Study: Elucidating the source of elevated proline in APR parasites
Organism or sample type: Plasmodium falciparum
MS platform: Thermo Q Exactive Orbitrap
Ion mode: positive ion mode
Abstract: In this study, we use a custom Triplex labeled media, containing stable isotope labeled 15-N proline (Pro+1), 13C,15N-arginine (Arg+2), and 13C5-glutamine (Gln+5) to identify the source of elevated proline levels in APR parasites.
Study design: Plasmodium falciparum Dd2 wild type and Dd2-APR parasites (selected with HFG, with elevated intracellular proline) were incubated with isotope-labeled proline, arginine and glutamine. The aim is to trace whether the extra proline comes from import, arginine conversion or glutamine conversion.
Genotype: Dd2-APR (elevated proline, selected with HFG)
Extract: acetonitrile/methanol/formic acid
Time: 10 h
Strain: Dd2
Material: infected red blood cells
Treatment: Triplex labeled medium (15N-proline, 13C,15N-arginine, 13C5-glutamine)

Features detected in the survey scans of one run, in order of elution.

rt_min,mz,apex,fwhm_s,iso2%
5.79,509.162,7.0e5,4,-
5.79,487.277,3.4e5,14,-
5.79,608.393,4.4e5,5,-
5.81,413.142,4.5e5,9,-
5.81,230.248,1.3e6,6,-
5.81,139.988,1.2e6,2,-
5.81,131.930,1.1e6,2,-
5.81,121.966,9.9e5,4,-
5.81,318.887,9.0e5,2,-
5.81,103.956,8.0e5,5,-
5.81,287.889,8.0e5,2,-
5.81,109.023,7.9e5,1,-
5.81,180.990,6.8e5,1,-
5.81,328.916,6.5e5,2,-
5.81,305.900,6.0e5,2,-
5.81,213.983,6.0e5,1,-
5.81,186.981,5.1e5,1,-
5.81,223.989,4.8e5,20,-
5.81,123.965,4.8e5,2,-
5.81,308.858,4.6e5,1,-
5.81,213.960,4.5e5,2,-
5.81,97.969,4.4e5,2,-
5.81,203.931,4.3e5,3,-
5.81,295.871,4.3e5,2,-
5.81,181.989,3.5e5,1,-
5.81,109.522,3.4e5,2,-
5.81,231.971,3.4e5,2,-
5.81,139.964,3.3e5,1,-
5.81,149.941,3.3e5,2,-
5.81,140.996,3.3e5,2,-
5.81,185.965,3.3e5,1,-
5.81,131.975,3.3e5,2,-
5.81,133.927,3.3e5,2,-
5.81,105.954,3.3e5,3,-
5.81,320.885,3.2e5,2,-
5.81,205.018,3.0e5,2,-
5.81,254.987,2.8e5,1,-
5.81,310.855,2.7e5,2,-
5.81,196.049,2.7e5,2,-
5.81,277.861,2.6e5,2,-
